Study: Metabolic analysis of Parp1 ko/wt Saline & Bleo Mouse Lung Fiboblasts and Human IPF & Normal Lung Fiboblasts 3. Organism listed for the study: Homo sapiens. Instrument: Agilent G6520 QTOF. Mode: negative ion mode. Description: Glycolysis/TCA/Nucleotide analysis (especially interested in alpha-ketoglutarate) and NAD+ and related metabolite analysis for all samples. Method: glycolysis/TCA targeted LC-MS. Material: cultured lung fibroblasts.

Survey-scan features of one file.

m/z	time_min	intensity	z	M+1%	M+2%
253.216	11.34	7.8e2	-	-	-
340.105	11.35	1.6e3	-	-	-
201.967	11.35	1.5e3	-	-	-
279.059	11.35	1.4e3	-	-	-
187.989	11.35	1.4e3	-	-	-
295.033	11.35	7.8e2	-	-	-
155.068	11.35	5.9e2	-	-	-
285.099	11.37	1.4e3	-	-	-
187.992	11.37	1.2e3	-	-	-
152.995	11.39	1.4e3	-	-	-
150.017	11.39	8.2e2	-	-	-
856.980	11.42	8.7e2	-	-	-
203.017	11.42	7.1e2	-	-	-
241.215	11.44	1.1e3	-	-	-
203.967	11.45	8.3e2	-	-	-
256.077	11.45	8.0e2	-	-	-
248.042	11.47	7.6e2	-	-	-
223.019	11.47	7.3e2	-	-	-
176.050	11.49	1.2e3	-	-	-
285.101	11.50	1.1e3	-	-	-
215.031	11.50	1.0e3	-	-	-
199.170	11.50	5.9e2	-	-	-
279.229	11.52	7.0e2	-	-	-
118.051	11.55	1.3e3	-	-	-
232.925	11.55	8.1e2	-	-	-
303.231	11.55	7.4e2	-	-	-
197.805	11.55	6.4e2	-	-	-
74.025	11.59	1.7e3	-	-	-
193.051	11.59	1.5e3	-	-	-
766.532	11.59	8.2e2	-	-	-
171.101	11.59	7.2e2	-	-	-
939.995	11.60	1.7e3	-	-	-
156.989	11.60	1.0e3	-	-	-
242.174	11.60	6.8e2	-	-	-
274.049	11.60	6.1e2	-	-	-
978.979	11.64	7.2e2	-	-	-
281.247	11.65	1.6e3	-	-	-
147.048	11.65	1.0e3	-	-	-
1080.006	11.65	8.2e2	-	-	-
223.021	11.65	7.6e2	-	-	-
253.218	11.65	6.5e2	-	-	-
241.216	11.67	1.4e3	-	-	-
244.091	11.67	8.2e2	-	-	-
254.081	11.67	6.6e2	-	-	-
208.070	11.70	9.8e2	-	-	-
299.003	11.70	9.4e2	-	-	-
232.925	11.70	9.4e2	-	-	-
203.065	11.72	1.3e3	-	-	-
125.071	11.74	1.6e3	-	-	-
174.992	11.75	7.4e2	-	-	-
169.061	11.75	6.4e2	-	-	-
197.807	11.77	8.5e2	-	-	-
211.000	11.80	1.6e3	-	-	-
245.030	11.80	7.9e2	-	-	-
130.051	11.84	7.0e2	-	-	-
269.246	11.85	6.4e2	-	-	-
196.071	11.87	7.4e2	-	-	-
208.933	11.89	1.1e3	-	-	-
195.808	11.89	5.9e2	-	-	-
279.231	11.90	6.1e2	-	-	-
286.909	11.92	6.8e2	-	-	-
192.962	11.94	5.8e2	-	-	-
152.937	11.95	1.2e3	-	-	-
882.023	11.95	6.0e2	-	-	-
959.980	11.97	1.7e3	-	-	-
780.026	11.97	1.7e3	-	-	-
693.972	11.97	6.7e2	-	-	-
150.885	11.97	6.0e2	-	-	-
285.099	12.04	1.1e3	-	-	-
146.047	12.04	7.0e2	-	-	-
113.022	12.05	5.9e2	-	-	-
299.006	12.07	9.5e2	-	-	-
387.020	12.09	9.5e2	-	-	-
171.026	12.10	8.0e2	-	-	-
345.016	12.10	7.4e2	-	-	-
150.887	12.10	5.8e2	-	-	-
171.102	12.12	7.5e2	-	-	-
232.922	12.14	1.2e3	-	-	-
152.882	12.14	7.2e2	-	-	-
94.924	12.15	1.4e3	-	-	-
256.851	12.15	8.4e2	-	-	-
143.023	12.15	6.7e2	-	-	-
224.932	12.15	6.3e2	-	-	-
227.202	12.17	9.5e2	-	-	-
1005.965	12.19	9.1e2	1	41	-
303.232	12.20	6.3e2	-	-	-
387.021	12.24	1.4e3	-	-	-
225.096	12.24	1.2e3	-	-	-
235.179	12.24	7.3e2	-	-	-
143.106	12.25	1.2e3	-	-	-
345.011	12.25	1.0e3	-	-	-
165.038	12.27	1.1e3	-	-	-
156.989	12.27	9.9e2	-	-	-
984.002	12.29	1.4e3	-	-	-
1005.972	12.29	1.1e3	-	-	-
909.055	12.29	6.9e2	-	-	-
303.229	12.29	6.3e2	-	-	-
994.031	12.29	6.1e2	-	-	-
1031.014	12.30	1.6e3	-	-	-
362.975	12.30	9.6e2	-	-	-
